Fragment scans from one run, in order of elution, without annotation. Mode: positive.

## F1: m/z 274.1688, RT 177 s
80.0535 18
89.0579 85
90.0616 7
102.0658 30
124.0787 47
133.0852 100
134.0876 8
146.0952 21
155.0972 22
177.1097 24

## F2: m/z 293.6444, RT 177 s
145.0179 22
163.0279 37
189.0423 53
205.0897 44
207.0522 54
233.0698 41
249.1155 47
251.0784 45
271.1291 100
277.0945 46

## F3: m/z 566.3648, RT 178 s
89.0585 36
133.0846 37
177.1107 18
221.1369 6
265.1631 4
547.3320 70
548.3356 17
549.3382 4
564.3590 100
566.3641 6

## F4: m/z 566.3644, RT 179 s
89.0587 33
133.0846 35
177.1107 15
221.1367 5
265.1635 3
547.3321 66
548.3356 16
549.3379 4
564.3588 100
566.3644 6

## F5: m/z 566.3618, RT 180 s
87.0428 3
89.0589 30
133.0846 30
177.1108 14
221.1367 5
547.3329 68
548.3346 16
549.3391 4
564.3589 100
566.3654 7

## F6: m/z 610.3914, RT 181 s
87.0434 3
89.0587 29
133.0847 31
177.1109 12
221.1367 3
591.3587 43
592.3608 12
593.3639 3
608.3854 100
610.3910 7

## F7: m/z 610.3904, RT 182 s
87.0428 3
89.0587 29
133.0846 32
177.1105 13
221.1364 4
591.3588 50
592.3621 14
593.3640 3
608.3851 100
610.3908 7

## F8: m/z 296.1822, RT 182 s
80.0538 19
89.0586 100
102.0665 26
111.0727 6
124.0796 20
133.0847 79
134.0882 7
146.0937 11
155.0980 23
177.1111 33

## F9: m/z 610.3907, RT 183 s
87.0431 3
89.0588 29
133.0846 30
177.1108 13
221.1365 4
591.3588 49
592.3624 14
593.3643 3
608.3857 100
610.3909 7

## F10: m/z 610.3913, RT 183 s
89.0586 22
133.0848 25
177.1107 11
221.1371 4
265.1637 3
591.3594 50
592.3625 14
593.3646 3
608.3862 100
610.3916 7

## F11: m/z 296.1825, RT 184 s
80.0534 10
87.0422 5
89.0585 100
102.0658 16
124.0801 20
133.0854 80
134.0874 5
146.0922 6
155.0982 30
177.1107 35

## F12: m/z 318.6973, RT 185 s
80.0537 17
89.0588 100
102.0665 26
124.0796 24
133.0847 100
146.0927 11
155.0981 26
177.1106 47
199.1241 7
221.1382 10

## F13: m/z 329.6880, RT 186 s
89.0584 100
90.0628 9
133.0841 57
144.0753 61
166.0892 61
177.1116 26
178.1149 6
188.1012 34
210.1155 10
221.1385 11

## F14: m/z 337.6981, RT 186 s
89.0583 100
133.0837 55
144.0756 56
166.0886 39
188.1004 42
207.0536 32
233.0674 37
277.0948 29
315.1551 56
329.1870 40

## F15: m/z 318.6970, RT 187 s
80.0538 17
89.0585 100
102.0665 26
124.0797 24
133.0846 96
146.0923 11
155.0981 31
177.1106 46
199.1248 7
221.1373 9

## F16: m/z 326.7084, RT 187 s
89.0584 100
102.0669 16
124.0785 16
133.0846 92
144.0756 14
155.0977 31
166.0887 14
177.1106 52
221.1367 16
318.1937 10

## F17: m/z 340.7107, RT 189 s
80.0541 17
89.0587 100
102.0667 25
124.0795 25
133.0847 90
146.0923 11
155.0981 24
177.1110 42
199.1242 9
221.1372 9

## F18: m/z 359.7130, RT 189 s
89.0588 100
133.0844 66
144.0753 34
166.0891 44
177.1112 23
188.1041 35
210.1155 20
337.1709 11
351.2003 38
351.7005 13

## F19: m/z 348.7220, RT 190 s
89.0584 100
102.0664 12
124.0794 16
133.0848 92
155.0984 30
166.0894 13
177.1108 62
199.1247 16
221.1376 25
340.2085 17

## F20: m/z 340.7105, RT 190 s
80.0538 17
89.0585 100
102.0666 22
124.0795 22
133.0846 97
146.0928 12
155.0981 29
177.1110 44
199.1247 10
221.1367 9

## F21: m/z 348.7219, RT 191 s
80.0537 11
89.0584 100
102.0665 13
124.0791 14
133.0845 83
155.0978 28
177.1112 60
199.1229 17
221.1366 12
340.2088 14

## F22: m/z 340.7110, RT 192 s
80.0534 25
89.0583 96
102.0665 25
124.0791 18
133.0846 100
146.0928 12
155.0977 27
177.1111 46
199.1248 8
221.1392 7

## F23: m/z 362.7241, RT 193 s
80.0541 18
89.0586 100
102.0665 19
124.0796 25
133.0850 89
146.0929 11
155.0977 30
177.1110 44
199.1245 9
221.1374 11

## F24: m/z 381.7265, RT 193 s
89.0584 100
133.0847 64
144.0763 31
166.0891 42
177.1114 32
188.1016 35
210.1155 22
221.1370 16
232.1284 14
373.2137 38

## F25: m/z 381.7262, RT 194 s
89.0589 100
133.0845 85
144.0768 33
166.0887 42
177.1104 38
188.1025 42
210.1154 30
232.1283 23
362.7230 18
373.2130 44

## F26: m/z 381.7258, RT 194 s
89.0583 100
133.0846 82
144.0758 38
166.0891 49
177.1105 45
188.1027 43
210.1162 24
232.1303 18
362.2243 18
373.2133 44

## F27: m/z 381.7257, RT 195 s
89.0584 100
102.0665 14
124.0797 13
133.0851 88
144.0744 15
166.0898 24
177.1111 40
188.1034 25
210.1167 21
373.2113 16

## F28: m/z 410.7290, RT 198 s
87.0423 36
89.0585 100
103.0375 78
133.0846 70
173.0798 37
177.1093 50
210.1151 73
221.1373 38
232.1294 41
402.2143 36

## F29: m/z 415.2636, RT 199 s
89.0586 100
133.0849 100
155.0981 21
166.0887 11
177.1110 62
199.1247 20
221.1377 29
243.1501 14
406.2491 17
413.2093 12

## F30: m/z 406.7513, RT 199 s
80.0539 13
89.0586 95
102.0667 20
124.0789 17
133.0847 100
146.0927 12
155.0978 27
177.1113 48
199.1245 19
221.1382 19

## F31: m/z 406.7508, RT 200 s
80.0534 12
89.0586 100
102.0668 17
124.0801 18
133.0844 95
146.0930 11
155.0981 28
177.1111 52
199.1245 15
221.1368 14

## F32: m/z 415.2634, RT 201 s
89.0585 100
124.0793 14
133.0849 99
144.0751 13
155.0983 18
166.0888 14
177.1108 62
188.1020 13
199.1256 21
221.1371 31

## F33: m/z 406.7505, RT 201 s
80.0540 13
89.0583 99
102.0668 19
124.0791 23
133.0848 100
146.0923 15
155.0983 45
177.1112 69
199.1251 15
221.1381 20

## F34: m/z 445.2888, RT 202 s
89.0583 100
133.0841 97
166.0882 17
177.1108 37
188.1012 20
221.1376 22
428.2635 35
436.7757 29
439.2523 34
443.2311 23

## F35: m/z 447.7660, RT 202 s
89.0584 90
133.0846 100
144.0751 20
166.0891 29
177.1103 53
188.1016 22
210.1161 22
221.1372 21
428.2632 34
439.2526 49

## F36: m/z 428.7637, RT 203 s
80.0530 9
87.0426 11
89.0586 100
102.0665 21
124.0795 21
133.0841 94
155.0982 37
177.1108 50
199.1243 22
221.1375 16

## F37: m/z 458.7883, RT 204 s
89.0588 84
133.0849 100
155.0973 19
166.0903 13
177.1111 60
199.1247 23
221.1381 26
243.1508 17
265.1627 13
457.2341 27

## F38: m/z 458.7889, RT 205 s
89.0584 100
133.0843 98
155.0980 18
166.0890 17
177.1107 81
199.1240 22
221.1368 40
243.1505 16
450.2771 15
457.2353 17

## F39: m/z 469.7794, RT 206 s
89.0584 94
133.0847 100
144.0766 29
166.0890 26
177.1103 58
221.1358 27
450.2750 32
458.7885 28
461.2676 61
461.7683 33

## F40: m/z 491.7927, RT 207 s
89.0586 77
133.0845 100
177.1110 50
188.1022 23
221.1356 17
232.1278 19
472.2891 20
480.7994 28
483.2807 44
483.7802 18

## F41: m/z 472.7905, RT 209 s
80.0530 12
89.0586 100
102.0665 12
124.0785 23
133.0846 96
146.0938 11
155.0979 27
177.1112 66
199.1238 34
221.1371 34

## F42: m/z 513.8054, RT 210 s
89.0586 100
133.0845 100
177.1115 55
188.1015 24
221.1370 28
494.2997 25
502.8150 42
505.2930 66
505.7949 25
513.8037 26

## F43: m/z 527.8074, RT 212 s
89.0584 96
133.0846 100
144.0757 16
166.0892 19
177.1107 58
188.1032 20
199.1230 13
210.1145 15
221.1371 32
232.1281 12

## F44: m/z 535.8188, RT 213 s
89.0587 96
133.0847 100
177.1106 51
210.1157 27
221.1373 26
524.8288 29
525.3307 25
527.3052 56
527.8080 35
535.8184 45

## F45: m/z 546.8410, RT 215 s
89.0585 79
133.0845 100
166.0885 15
177.1110 49
188.1031 16
199.1244 17
221.1374 37
243.1513 18
545.2867 19
546.8414 14

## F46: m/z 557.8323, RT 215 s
89.0589 100
133.0845 93
177.1107 52
221.1377 27
232.1293 22
546.8417 39
547.3464 26
549.3214 54
549.8213 38
557.8321 66

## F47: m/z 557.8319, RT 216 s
89.0587 83
133.0848 100
155.0989 17
177.1113 61
199.1249 16
221.1369 26
546.8438 16
547.3430 17
549.3176 26
557.8370 21

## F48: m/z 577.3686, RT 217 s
89.0583 76
103.0373 20
133.0844 100
177.1112 57
221.1360 18
568.8574 62
569.3577 46
571.3325 47
571.8329 22
577.3665 45

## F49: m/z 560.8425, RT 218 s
87.0426 15
89.0586 93
124.0773 13
133.0851 100
155.0976 35
177.1108 92
199.1253 32
221.1380 42
243.1515 27
265.1634 17

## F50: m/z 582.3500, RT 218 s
89.0585 95
133.0845 100
177.1104 76
199.1239 23
221.1371 37
243.1514 20
265.1636 17
571.3300 17
579.8466 24
580.3489 24

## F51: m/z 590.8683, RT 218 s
89.0585 83
133.0848 100
166.0889 15
177.1112 57
199.1248 18
210.1146 14
221.1371 33
243.1502 17
589.3131 22
590.8701 31

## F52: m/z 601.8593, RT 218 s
89.0590 59
133.0847 78
177.1113 41
590.8708 26
591.3700 27
593.3450 42
593.8479 31
599.3824 34
599.8843 32
601.8580 100

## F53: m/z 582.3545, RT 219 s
87.0426 12
89.0588 97
102.0667 16
133.0849 100
155.0981 25
177.1115 77
199.1240 31
221.1377 34
243.1508 21
265.1630 14

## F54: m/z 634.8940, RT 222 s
89.0589 74
133.0846 100
177.1107 55
188.1032 17
199.1240 14
210.1145 13
221.1378 34
243.1507 13
633.3387 34
634.8972 38

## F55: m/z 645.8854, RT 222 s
89.0589 75
133.0847 79
177.1106 36
221.1377 18
634.8937 24
635.3973 22
637.3724 29
643.4113 44
643.9076 32
645.8856 100

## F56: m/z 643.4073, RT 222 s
89.0582 77
133.0847 72
177.1102 47
221.1363 18
634.8936 66
635.3958 43
635.8975 16
637.3701 31
637.8705 20
643.4078 100

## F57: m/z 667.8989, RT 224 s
89.0583 46
133.0849 65
177.1100 26
656.9078 35
657.4093 23
659.3827 19
659.8865 23
665.4196 49
665.9236 34
667.8999 100

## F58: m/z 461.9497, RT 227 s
80.0533 22
89.0586 84
102.0662 40
124.0785 33
133.0842 100
146.0933 22
155.0983 39
177.1103 57
199.1257 14
221.1373 21

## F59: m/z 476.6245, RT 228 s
80.0536 16
89.0581 76
102.0666 23
124.0791 36
133.0845 100
146.0920 18
155.0979 32
177.1113 59
199.1240 14
221.1373 20

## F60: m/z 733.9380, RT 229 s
89.0582 44
133.0850 69
177.1111 43
265.1616 18
722.9526 27
723.4535 17
725.4304 23
731.4621 75
731.9647 64
733.9353 100

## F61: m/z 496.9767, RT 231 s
80.0538 16
87.0427 14
89.0584 95
102.0673 19
124.0795 26
133.0847 100
146.0925 27
155.0979 29
177.1116 64
221.1363 35

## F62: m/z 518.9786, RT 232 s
89.0584 100
102.0661 25
124.0794 17
133.0849 99
155.0981 28
166.0884 16
177.1107 63
188.1011 17
199.1245 28
221.1373 35

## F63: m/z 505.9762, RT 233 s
80.0537 18
89.0585 66
102.0672 27
124.0788 27
133.0846 100
146.0953 15
155.0986 25
166.0898 10
177.1109 60
199.1228 22

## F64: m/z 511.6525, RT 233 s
87.0415 20
89.0585 96
102.0663 30
133.0852 100
146.0942 27
155.0998 27
177.1121 89
188.1020 20
199.1240 26
221.1375 54

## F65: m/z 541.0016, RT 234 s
89.0581 74
102.0669 20
124.0792 29
133.0842 100
155.0981 31
166.0881 18
177.1105 74
199.1224 17
221.1370 52
243.1503 19

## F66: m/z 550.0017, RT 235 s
89.0584 74
102.0670 17
124.0803 16
133.0844 100
146.0934 20
155.0977 31
177.1110 75
199.1256 29
221.1381 33
243.1525 11

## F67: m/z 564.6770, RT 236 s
89.0588 83
102.0664 28
124.0798 30
133.0844 100
146.0932 12
155.0984 26
177.1110 78
199.1236 16
221.1371 33
243.1508 16

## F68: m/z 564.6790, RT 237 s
87.0427 20
89.0584 82
102.0663 19
124.0794 26
133.0850 100
155.0987 31
177.1103 56
199.1239 20
221.1355 27
243.1501 16

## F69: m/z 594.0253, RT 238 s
80.0536 17
89.0583 95
124.0790 16
133.0845 100
155.0976 32
177.1109 63
199.1236 31
221.1363 45
243.1524 17
265.1631 23

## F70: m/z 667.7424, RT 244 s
89.0581 100
124.0798 16
133.0842 78
146.0933 16
155.0985 19
177.1120 30
221.1378 37
265.1634 14
353.2209 10
664.7028 11

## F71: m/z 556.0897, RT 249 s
87.0411 35
89.0583 100
102.0667 26
124.0790 59
133.0848 88
146.0950 48
155.0973 47
177.1103 82
201.1100 23
221.1379 45

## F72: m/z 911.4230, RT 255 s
143.0855 9
149.0950 10
413.1961 11
439.2092 72
440.2089 10
455.2061 100
456.2088 38
456.9972 11
457.2185 43
458.2225 11

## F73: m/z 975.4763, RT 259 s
245.1151 11
351.1938 4
397.2032 4
421.1977 8
439.2096 11
457.2245 4
499.2283 5
517.2433 100
518.2477 32
519.2527 9

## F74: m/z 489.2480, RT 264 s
185.0922 21
219.1047 18
245.1188 21
271.2002 20
273.2169 20
428.3177 28
429.3253 19
430.3317 37
471.2418 21
489.2497 100

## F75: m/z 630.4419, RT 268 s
81.0326 13
89.0584 94
133.0850 100
146.0943 30
177.1116 15
221.1363 27
265.1631 14
273.1245 13
276.1523 12
630.4493 62

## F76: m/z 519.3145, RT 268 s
133.0992 15
177.1105 14
353.2016 11
385.1995 10
447.2776 11
448.2924 20
464.2832 10
517.2515 12
517.3163 11
519.3163 100

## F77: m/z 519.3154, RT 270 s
133.0852 36
155.0956 14
187.1466 10
376.1077 12
447.2995 30
467.3820 14
489.4826 10
500.2310 10
517.3196 14
519.3135 100

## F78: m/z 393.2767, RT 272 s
84.0436 12
137.0652 12
198.1851 45
215.2087 16
250.1397 40
259.0857 13
267.1680 15
378.2279 14
391.2461 100
393.2724 41

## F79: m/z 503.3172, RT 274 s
116.0720 5
135.1124 5
157.0961 9
177.1085 6
247.7793 6
251.1271 6
270.8025 5
398.2037 5
411.2627 7
503.3186 100

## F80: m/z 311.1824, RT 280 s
83.0492 10
83.0836 14
84.0798 12
161.0998 19
190.0162 11
212.1153 10
213.0929 9
221.0961 14
239.1540 16
311.1820 100

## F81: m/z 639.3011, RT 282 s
133.0865 22
155.0971 14
301.1550 58
329.1567 14
367.1682 13
429.1694 47
431.1799 21
637.2954 15
637.3674 19
639.3031 100

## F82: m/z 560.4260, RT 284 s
117.0889 58
133.0856 11
175.1315 29
233.1705 16
243.1563 9
291.2095 21
541.3950 74
542.4006 15
558.4229 100
560.4250 12

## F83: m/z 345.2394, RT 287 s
97.0667 7
135.1140 9
240.2320 34
241.2426 21
291.1815 8
311.2397 7
326.2414 7
327.7672 7
343.1971 8
345.2382 100

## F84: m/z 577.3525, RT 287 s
89.0622 16
109.1037 9
133.0822 21
193.1200 8
327.6584 7
504.2702 8
505.3303 51
529.5095 8
575.8421 8
577.3585 100

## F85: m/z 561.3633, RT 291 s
89.0578 9
115.0745 5
118.0773 6
133.0851 8
177.1126 5
429.0363 5
444.3098 5
542.3839 6
547.2854 5
561.3605 100

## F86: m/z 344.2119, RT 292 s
131.0851 85
135.1144 70
163.1430 63
191.9911 72
209.0862 61
226.8467 80
276.8861 63
283.2778 78
293.2175 78
342.1976 100

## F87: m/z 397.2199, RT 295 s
123.1182 9
181.0945 12
219.1437 10
335.2184 14
337.1527 10
337.2028 10
392.6712 10
395.2393 11
395.2794 14
397.2206 100

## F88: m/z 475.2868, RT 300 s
105.0694 4
117.0686 5
119.0831 2
159.1147 4
373.1491 3
403.7139 3
412.1170 4
430.1290 4
473.3207 4
475.2874 100

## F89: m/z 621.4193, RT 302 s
245.9354 16
269.9348 12
331.9532 17
393.9688 18
413.9775 14
455.9846 14
477.9898 18
540.0054 42
558.0178 17
621.4202 100

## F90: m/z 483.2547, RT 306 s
81.0677 12
95.0841 12
109.0998 13
145.0152 11
171.1334 12
303.1949 14
361.2378 13
380.8086 12
481.2726 34
483.2573 100

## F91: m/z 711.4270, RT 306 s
105.0717 7
391.2790 8
413.2631 100
414.2645 31
415.2859 8
416.2893 9
490.7791 8
633.3956 7
708.4067 10
709.3953 30

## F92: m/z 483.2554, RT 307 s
89.0569 11
165.1026 11
171.1401 20
312.2663 11
361.2332 13
424.2332 11
455.0786 9
480.2632 10
481.2488 12
483.2546 100

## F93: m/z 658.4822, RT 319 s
115.0728 11
117.0897 100
118.0953 10
175.1321 72
176.1339 8
233.1719 40
291.2162 20
349.2553 8
407.3004 9
658.4822 12

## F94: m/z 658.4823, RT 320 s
115.0716 11
117.0894 100
118.0948 12
175.1323 76
233.1723 32
234.1786 9
291.2180 17
407.3008 9
655.3346 12
658.4814 10

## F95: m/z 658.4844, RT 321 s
117.0894 100
133.0835 9
175.1325 69
176.1346 9
233.1727 35
291.2132 30
335.1626 10
349.2548 12
655.3221 15
658.4827 8

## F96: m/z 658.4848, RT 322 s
117.0893 100
175.1325 84
233.1726 31
291.2108 21
330.2155 7
349.2518 7
489.9935 6
655.3303 14
656.3299 10
658.4844 7

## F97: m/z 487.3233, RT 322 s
90.0598 9
175.1449 15
187.1451 10
312.2567 18
421.1377 10
426.1343 14
427.2405 9
444.1424 15
445.2780 12
487.3212 100

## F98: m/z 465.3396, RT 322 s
99.0785 28
155.0080 20
157.1218 100
158.1268 10
175.1297 13
193.0023 10
215.1616 12
221.1466 10
265.1783 11
465.3450 12

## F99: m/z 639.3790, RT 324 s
124.0827 15
177.1086 18
199.0434 16
295.1729 24
313.1831 47
314.1856 21
325.2626 27
327.2012 100
331.1962 90
345.2105 82

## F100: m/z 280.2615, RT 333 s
109.1006 19
111.1192 9
133.1047 11
141.1241 9
150.1284 9
178.1690 9
197.9039 9
222.2181 9
250.2504 23
280.2645 100

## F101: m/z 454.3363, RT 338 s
197.0192 4
199.1409 4
199.1682 100
200.1732 20
247.1996 4
275.2067 5
437.3093 15
438.3140 5
443.3902 5
454.3315 9

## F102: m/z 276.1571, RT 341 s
121.0882 5
163.0330 5
165.0488 9
203.1227 5
220.0921 11
226.0692 7
242.1087 5
260.1307 40
261.1333 19
276.1567 100

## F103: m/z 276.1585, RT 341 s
88.9014 7
144.0579 7
146.0939 9
149.0244 7
221.1185 9
246.1142 17
247.1110 8
260.1255 26
261.1346 9
276.1552 100

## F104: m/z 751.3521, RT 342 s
133.0849 18
177.1134 11
210.1151 11
631.3022 12
671.3610 12
691.3170 16
691.3478 13
748.5508 11
749.4582 19
751.3559 100

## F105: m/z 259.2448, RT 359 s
154.9428 4
212.2366 17
214.2438 2
228.7789 2
230.2461 100
230.2880 2
231.2484 22
240.2317 54
241.2293 3
259.2443 26

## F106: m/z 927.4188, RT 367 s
89.0585 13
305.2259 10
525.2718 9
867.4043 25
923.0740 10
923.5891 13
924.0905 9
925.4363 15
925.5637 24
927.4222 100

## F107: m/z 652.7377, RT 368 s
87.0422 29
89.0585 65
133.0844 100
177.1111 57
199.1243 23
221.1376 41
291.2287 39
650.7491 57
651.0823 66
652.7329 78

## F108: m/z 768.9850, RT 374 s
89.0582 40
121.0641 13
133.0846 57
177.1097 35
221.1363 18
247.2040 21
291.2302 21
766.5064 62
767.0109 46
768.9853 100

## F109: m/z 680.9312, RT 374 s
89.0584 45
121.0634 15
133.0841 65
177.1110 39
221.1368 28
247.2034 22
291.2306 26
678.4539 35
678.9589 29
680.9312 100

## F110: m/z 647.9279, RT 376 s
85.0989 20
87.0424 20
89.0588 73
133.0847 100
177.1100 38
221.1384 17
247.2058 38
291.2309 29
451.2283 17
647.9281 18

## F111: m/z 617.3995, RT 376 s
89.0584 26
133.0847 39
177.1111 24
221.1376 15
227.1991 100
228.2022 15
614.4479 41
614.8926 27
615.3947 32
615.4512 16

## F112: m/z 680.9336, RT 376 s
89.0584 30
133.0845 43
177.1112 32
221.1373 20
227.1991 18
247.2046 21
291.2311 16
678.4534 38
678.9562 28
680.9346 100

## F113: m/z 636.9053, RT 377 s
89.0584 42
133.0844 46
177.1108 38
221.1380 20
291.2307 20
628.3892 16
633.3801 16
634.4276 36
634.9315 24
636.9062 100

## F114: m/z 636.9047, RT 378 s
89.0584 52
133.0840 50
177.1109 36
247.2049 19
291.2314 19
628.3955 19
633.3840 25
634.4271 38
634.9316 32
636.9052 100

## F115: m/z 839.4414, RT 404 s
539.3301 12
599.3563 15
659.3737 15
719.3961 10
777.4382 13
779.4229 16
835.4464 19
836.4518 18
837.4623 57
839.4449 100

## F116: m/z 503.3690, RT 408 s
117.0898 100
133.0846 14
146.1107 23
175.1314 69
176.1309 9
204.1513 22
233.1791 18
305.2455 11
500.3264 11
501.3364 11

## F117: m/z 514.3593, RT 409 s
81.0285 29
99.0798 14
117.0897 100
175.1305 43
186.1228 37
227.2020 38
228.2058 33
233.1708 22
331.2562 18
511.8152 15

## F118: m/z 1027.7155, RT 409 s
663.3939 5
723.4057 5
843.4600 4
963.4849 7
964.5018 5
1023.5150 31
1023.7762 6
1024.5248 31
1025.5243 16
1027.7179 100

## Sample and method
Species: Homo sapiens
MS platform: maXis
Study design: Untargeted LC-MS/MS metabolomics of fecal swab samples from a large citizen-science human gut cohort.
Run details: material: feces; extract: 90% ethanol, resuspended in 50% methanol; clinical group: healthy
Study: AmericanGut3K dataset
Keywords: Fecal
